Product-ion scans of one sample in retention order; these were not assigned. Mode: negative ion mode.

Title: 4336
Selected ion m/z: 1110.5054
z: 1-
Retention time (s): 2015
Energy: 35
612.4691, 3
769.5144, 3
786.5473, 20
828.4648, 6
870.5017, 8
912.5731, 12
930.4982, 100
1092.5063, 4

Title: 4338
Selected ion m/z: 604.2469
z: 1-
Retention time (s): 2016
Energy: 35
241.1383, 3
339.1345, 4
344.2073, 3
568.2624, 5
586.3582, 100

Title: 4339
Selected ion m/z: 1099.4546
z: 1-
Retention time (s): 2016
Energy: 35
569.3120, 4
595.2825, 2
613.4281, 9
667.3802, 2
711.3634, 7
953.4149, 2
1000.5405, 3
1019.5325, 3
1037.4191, 20
1055.5035, 30
1063.4391, 10
1081.4113, 100
1082.3143, 2

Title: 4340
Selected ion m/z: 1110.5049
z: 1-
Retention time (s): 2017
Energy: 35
612.4161, 3
769.5570, 2
786.4402, 16
828.5470, 6
870.5686, 5
912.4830, 11
930.4690, 100
1092.2649, 3

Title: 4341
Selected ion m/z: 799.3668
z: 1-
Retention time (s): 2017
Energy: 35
367.2939, 4
431.2731, 17
478.4662, 2
481.4760, 6
485.2780, 4
542.3098, 11
680.4361, 2
708.4124, 2
717.4193, 3
724.4200, 6
735.4496, 100
776.5986, 2
781.5045, 10
784.5295, 4

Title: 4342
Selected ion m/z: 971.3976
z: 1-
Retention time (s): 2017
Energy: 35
369.3019, 3
441.3109, 3
467.1785, 4
485.3340, 6
539.2431, 3
583.3268, 8
584.4011, 2
884.4451, 2
891.4614, 3
909.4239, 23
910.4899, 12
927.4306, 49
928.4617, 32
935.4407, 7
936.3540, 4
953.4206, 100
954.4046, 46

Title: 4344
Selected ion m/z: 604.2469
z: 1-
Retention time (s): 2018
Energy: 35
241.1457, 2
339.2003, 3
344.1725, 3
568.2934, 4
586.3004, 100
587.2881, 24

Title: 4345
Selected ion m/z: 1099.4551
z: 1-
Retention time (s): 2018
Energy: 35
569.4432, 4
595.3195, 3
613.3919, 10
711.2529, 10
953.4690, 3
1019.4636, 3
1037.3838, 21
1055.5157, 35
1063.4510, 10
1081.4014, 100

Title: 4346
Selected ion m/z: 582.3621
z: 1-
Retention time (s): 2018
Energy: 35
205.9144, 3
224.1287, 7
226.2122, 6
241.1065, 3
277.1643, 2
305.2226, 21
311.3076, 7
323.2347, 100
355.2566, 28
368.3057, 7
408.3152, 12
423.3779, 30
451.4087, 69
532.4658, 12
565.4395, 13

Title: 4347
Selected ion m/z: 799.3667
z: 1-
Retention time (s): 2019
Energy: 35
367.2765, 5
431.2669, 18
478.3983, 3
481.3916, 7
485.3612, 5
542.2936, 11
680.4993, 2
708.2747, 3
717.4791, 3
724.3172, 5
735.4462, 100
776.4732, 3
781.5198, 11
784.2602, 4

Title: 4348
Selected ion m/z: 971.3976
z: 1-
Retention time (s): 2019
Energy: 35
369.3198, 2
441.3557, 3
467.3213, 4
485.2962, 6
539.3793, 3
583.2980, 7
584.3344, 2
884.4073, 3
891.3802, 3
909.4448, 20
910.4578, 13
927.4439, 49
928.4610, 32
935.4794, 9
936.4199, 4
953.3985, 100
954.4190, 43

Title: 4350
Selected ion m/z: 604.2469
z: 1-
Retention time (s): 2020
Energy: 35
241.1391, 3
339.1670, 3
344.2120, 3
568.3178, 5
586.3056, 100
587.2787, 26

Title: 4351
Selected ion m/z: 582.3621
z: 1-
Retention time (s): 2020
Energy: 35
195.1526, 2
206.1805, 3
224.2109, 10
226.1912, 6
241.2066, 3
243.2371, 3
277.2403, 2
305.2446, 24
311.3242, 6
323.2498, 100
341.4036, 2
355.3140, 40
368.3850, 11
407.3568, 7
408.4038, 14
423.3399, 31
451.4204, 84
532.4059, 4
533.0222, 4
565.4847, 15

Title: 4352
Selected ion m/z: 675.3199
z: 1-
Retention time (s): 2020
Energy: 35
243.1292, 3
325.2924, 3
331.1801, 3
429.3227, 5
484.3518, 5
502.3920, 3
527.4098, 2
528.3199, 19
545.4085, 12
546.3614, 15
613.3886, 20
631.3891, 46
639.3947, 3
657.3141, 100

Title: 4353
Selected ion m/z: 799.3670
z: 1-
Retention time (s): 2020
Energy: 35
367.2415, 6
431.2731, 20
478.4039, 3
481.2779, 6
485.2631, 5
542.3386, 10
680.5207, 3
708.4193, 3
717.4219, 2
724.4135, 4
735.4104, 100
776.6230, 4
780.9221, 3
781.5338, 9
784.4670, 5

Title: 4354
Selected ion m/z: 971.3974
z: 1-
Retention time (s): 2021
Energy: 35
369.3188, 3
441.3602, 3
467.2827, 5
485.2859, 7
539.2836, 2
582.6148, 2
583.3423, 7
584.3386, 2
595.2088, 2
825.3150, 2
884.4551, 3
891.3594, 3
909.4370, 23
910.5389, 15
927.4077, 49
928.4780, 40
935.4964, 9
936.3936, 4
953.4257, 100
954.4101, 48

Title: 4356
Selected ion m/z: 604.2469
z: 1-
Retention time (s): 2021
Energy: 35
241.1994, 2
339.1393, 4
344.2015, 2
568.2629, 4
586.3120, 100
587.2991, 25

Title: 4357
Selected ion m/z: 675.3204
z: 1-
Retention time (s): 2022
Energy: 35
243.2314, 3
325.2446, 3
331.1307, 3
429.2048, 6
484.2525, 7
502.4177, 2
527.2535, 3
528.2975, 18
545.3680, 15
546.3427, 17
613.4456, 23
631.3645, 53
644.3986, 3
656.8369, 15
657.5027, 100

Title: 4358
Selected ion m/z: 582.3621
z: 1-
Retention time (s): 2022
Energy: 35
195.1225, 2
224.1599, 7
226.1869, 7
240.1244, 2
241.1877, 3
277.2550, 3
305.3500, 29
311.3519, 7
323.2431, 100
324.3006, 3
355.3615, 42
368.3352, 8
407.3848, 7
408.3726, 15
423.4365, 30
451.3284, 82
521.1187, 2
532.3839, 7
565.4058, 16
572.5370, 3

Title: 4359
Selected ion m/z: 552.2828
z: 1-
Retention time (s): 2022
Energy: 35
163.0046, 3
179.9384, 19
207.1190, 9
264.2638, 18
290.2168, 3
308.2207, 23
361.3497, 12
371.2554, 100
390.2213, 5
405.2982, 32
446.3539, 6
454.3269, 6
462.3004, 3
491.5145, 3
508.4565, 23
534.4073, 5

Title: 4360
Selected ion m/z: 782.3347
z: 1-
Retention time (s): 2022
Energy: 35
339.1729, 6
445.4486, 2
507.3672, 9
519.4112, 6
520.3488, 4
537.3323, 68
538.3311, 7
555.3430, 100
569.4312, 3
649.5231, 3
666.3277, 14
667.4579, 15
684.3521, 96
746.5416, 2
747.4503, 4
764.3991, 23
765.4755, 12

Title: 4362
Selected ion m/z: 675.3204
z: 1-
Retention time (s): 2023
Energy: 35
243.1349, 3
287.2267, 2
325.1768, 3
331.2348, 3
429.3579, 5
484.2703, 6
502.3417, 3
527.3952, 3
528.4127, 16
545.3803, 14
546.3362, 15
613.4301, 20
631.3779, 50
639.2229, 2
657.3402, 100

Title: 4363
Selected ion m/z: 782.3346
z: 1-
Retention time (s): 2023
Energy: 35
339.2507, 7
490.3521, 3
493.4023, 2
507.3989, 8
519.3501, 5
520.4221, 6
537.3314, 67
538.3593, 7
555.3574, 99
649.4062, 3
666.3384, 17
667.4305, 15
684.3376, 100
747.1373, 5
764.3784, 22
765.3527, 13

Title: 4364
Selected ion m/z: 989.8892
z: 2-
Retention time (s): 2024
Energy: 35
835.4272, 16
844.5104, 100
861.6019, 4
909.5131, 3
942.9363, 2
945.5609, 3
954.0052, 3
971.5698, 17
972.7024, 4
1398.6333, 3

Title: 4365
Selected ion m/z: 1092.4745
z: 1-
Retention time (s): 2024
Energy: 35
526.3898, 3
649.3929, 4
667.3734, 34
684.4000, 16
782.4891, 4
798.4610, 15
863.4756, 3
879.5204, 2
896.4630, 25
950.4917, 3
961.4214, 8
976.5096, 11
977.4967, 14
994.5004, 100
1012.7745, 3
1074.4677, 25
1075.3566, 5

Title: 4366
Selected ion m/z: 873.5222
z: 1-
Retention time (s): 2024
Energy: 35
273.2403, 17
307.2268, 30
355.1987, 9
374.2422, 7
390.2305, 3
408.4258, 9
418.1464, 8
454.1559, 3
488.3542, 17
517.1876, 4
534.5081, 22
535.4711, 3
582.5566, 11
593.5001, 3
614.5123, 6
615.4901, 25
631.5196, 9
655.5969, 8
659.4693, 9
671.5344, 5
681.5604, 7
698.6451, 50
699.5005, 70
714.5068, 12
742.5297, 100
745.4410, 5
855.6470, 7
856.6324, 11

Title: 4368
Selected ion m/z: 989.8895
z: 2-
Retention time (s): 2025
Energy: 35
835.5261, 8
844.4789, 100
968.0192, 7

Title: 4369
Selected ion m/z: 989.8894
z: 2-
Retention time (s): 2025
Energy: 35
835.5187, 10
844.4291, 100
958.8457, 2
967.9720, 6
971.8912, 2
1398.5680, 3

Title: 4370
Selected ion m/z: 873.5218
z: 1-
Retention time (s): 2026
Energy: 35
273.2201, 17
307.2967, 27
355.3145, 12
368.3734, 2
374.3427, 6
390.3606, 2
408.4084, 10
418.2376, 15
488.3987, 22
517.1941, 4
534.4228, 26
535.3759, 3
582.4694, 11
593.4946, 4
614.6518, 7
615.4929, 21
616.5178, 3
631.5471, 7
655.5103, 6
659.5493, 9
671.4401, 6
681.4789, 5
698.6988, 45
699.5922, 79
714.5949, 16
742.5031, 100
855.5561, 4
856.6111, 16

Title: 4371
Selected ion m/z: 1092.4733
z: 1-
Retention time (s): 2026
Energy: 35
526.4352, 5
649.3352, 3
667.4698, 39
684.5067, 17
782.4177, 4
798.4524, 19
863.4448, 3
879.3531, 2
896.4231, 24
950.6870, 2
952.4570, 3
961.3700, 11
976.4963, 13
977.4628, 16
994.5253, 100
1050.4611, 2
1074.4333, 24
1075.5000, 6

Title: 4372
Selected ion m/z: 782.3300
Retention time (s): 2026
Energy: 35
339.2114, 6
507.4562, 8
519.4257, 5
520.3584, 5
537.2920, 56
538.3613, 8
555.3679, 100
569.4466, 2
666.3530, 14
667.4988, 12
684.4047, 91
747.3549, 4
764.3589, 24
765.4005, 12

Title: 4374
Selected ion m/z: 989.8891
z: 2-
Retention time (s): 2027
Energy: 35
835.4186, 10
844.4199, 100
958.8867, 2
967.9336, 5
1398.6395, 2

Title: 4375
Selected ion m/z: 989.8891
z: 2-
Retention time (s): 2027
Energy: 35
835.4342, 7
844.5145, 100
968.1342, 6
1398.5135, 3

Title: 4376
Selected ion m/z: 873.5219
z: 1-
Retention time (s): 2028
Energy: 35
273.1057, 12
307.2082, 27
355.3264, 11
374.3365, 8
390.2809, 4
408.3936, 8
418.2672, 11
488.4468, 16
517.1123, 4
534.4058, 21
582.5128, 10
592.5197, 2
614.4429, 4
615.4786, 20
616.5742, 4
631.4201, 7
632.4399, 3
655.5537, 4
659.4609, 9
671.5775, 3
681.4454, 8
698.6332, 38
699.6003, 70
714.4520, 11
742.4278, 100
745.6207, 2
855.7087, 4
856.6191, 9

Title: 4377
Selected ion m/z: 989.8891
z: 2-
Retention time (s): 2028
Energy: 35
835.7052, 6
844.5964, 100
968.1024, 5

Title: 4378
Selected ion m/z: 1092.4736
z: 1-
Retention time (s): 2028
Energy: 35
526.4818, 3
649.3936, 3
667.3776, 37
684.4768, 15
782.5188, 4
798.4768, 16
863.5786, 3
896.4023, 24
961.3655, 7
976.5160, 13
977.5063, 15
994.5583, 100
1074.4180, 22
1075.5149, 6

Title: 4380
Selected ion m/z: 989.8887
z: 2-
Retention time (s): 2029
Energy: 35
835.5579, 10
844.4974, 100
857.4181, 2
958.9441, 2
968.0309, 6

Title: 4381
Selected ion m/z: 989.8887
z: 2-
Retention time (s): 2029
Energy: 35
835.6493, 8
844.6030, 100
959.1071, 2
968.1685, 5

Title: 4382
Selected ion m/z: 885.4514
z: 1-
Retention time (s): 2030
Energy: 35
513.4620, 5
610.4554, 3
614.5298, 2
628.4308, 17
709.5001, 2
752.4979, 4
753.4252, 3
770.5296, 35
835.6334, 2
867.4751, 100
868.5668, 11

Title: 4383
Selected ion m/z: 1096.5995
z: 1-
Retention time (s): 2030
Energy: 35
425.3246, 3
443.3588, 8
483.3613, 2
629.4976, 4
766.4919, 100
894.6277, 10
967.6837, 3
998.6222, 3
1078.5669, 3
1079.6141, 4

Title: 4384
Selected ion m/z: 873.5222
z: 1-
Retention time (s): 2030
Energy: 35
273.0876, 15
307.2216, 27
308.2738, 4
355.2840, 11
408.4272, 9
418.3540, 9
488.4036, 14
489.4539, 5
517.2198, 5
534.4279, 14
535.4330, 7
582.5024, 9
614.6293, 6
615.5263, 17
616.5816, 7
631.4655, 6
659.5226, 8
671.5113, 4
681.6104, 4
698.4995, 25
699.5090, 85
700.5702, 26
714.4313, 13
715.5518, 4
742.4811, 100
743.5848, 27
855.6771, 4
856.5934, 12

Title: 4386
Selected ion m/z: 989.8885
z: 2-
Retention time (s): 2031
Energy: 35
835.6731, 7
844.6643, 100
845.4851, 2
968.1768, 4

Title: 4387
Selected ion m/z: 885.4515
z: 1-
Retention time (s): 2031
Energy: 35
513.4526, 5
610.4075, 3
628.4147, 18
709.5753, 3
752.4847, 4
753.5286, 3
770.5065, 36
835.5978, 2
867.4891, 100
868.4736, 11

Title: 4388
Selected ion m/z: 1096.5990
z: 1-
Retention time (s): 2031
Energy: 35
425.3593, 2
443.3757, 10
629.4490, 4
766.4922, 100
894.5740, 11
967.6520, 3
997.5715, 3
998.6011, 2
1078.6095, 2
1079.6091, 3

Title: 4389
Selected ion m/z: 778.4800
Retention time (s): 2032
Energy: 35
224.2214, 4
226.1122, 11
242.1280, 11
292.2314, 13
356.3215, 3
394.3755, 6
420.3160, 6
438.3918, 100
535.4774, 4
551.4666, 9
553.6266, 3
650.3764, 3
734.5662, 2
760.4565, 17

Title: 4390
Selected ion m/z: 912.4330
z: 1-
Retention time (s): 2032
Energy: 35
686.4045, 5
766.4108, 8
850.5209, 10
894.4108, 100

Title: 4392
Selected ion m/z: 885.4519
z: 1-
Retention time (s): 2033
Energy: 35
513.3963, 6
610.3530, 3
614.4764, 2
628.4056, 19
709.5577, 3
752.5592, 5
753.4604, 3
770.5132, 36
867.4479, 100
868.4441, 12

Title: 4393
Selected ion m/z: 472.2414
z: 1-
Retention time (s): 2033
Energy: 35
197.1753, 8
212.1884, 3
224.1107, 7
241.1100, 100
259.2320, 5
437.3062, 3
454.2361, 11
455.3372, 19

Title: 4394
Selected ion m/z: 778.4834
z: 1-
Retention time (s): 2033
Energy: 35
224.1145, 3
226.1730, 13
242.1693, 11
246.1425, 2
292.2431, 9
394.4119, 6
420.4160, 7
438.3400, 100
535.4946, 6
551.4149, 11
632.5357, 2
717.6013, 3
759.7958, 4
760.5536, 17
761.5783, 5

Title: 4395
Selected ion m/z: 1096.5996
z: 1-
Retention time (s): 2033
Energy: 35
425.4140, 2
443.3704, 8
483.3672, 2
629.4181, 3
669.5144, 2
766.5165, 100
853.5149, 3
894.6676, 11
967.6190, 3
1079.6782, 4

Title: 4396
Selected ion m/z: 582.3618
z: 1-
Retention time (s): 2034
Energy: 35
224.1014, 8
226.1057, 9
241.2412, 3
305.2326, 20
306.3231, 5
311.2439, 5
323.2651, 100
324.2969, 19
341.3802, 2
355.2998, 37
356.3181, 5
368.3882, 10
407.3052, 4
408.3494, 13
409.3871, 3
423.3805, 23
424.3984, 4
434.3836, 2
451.3339, 80
452.2994, 15
521.5226, 3
565.3074, 12
566.5143, 3

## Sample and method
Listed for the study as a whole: food metagenome, blank sample
Acquired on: LTQ-FT (Thermo Fisher Scientific)
Run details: organism: food metagenome; food: Cheeses (processed)
Dataset: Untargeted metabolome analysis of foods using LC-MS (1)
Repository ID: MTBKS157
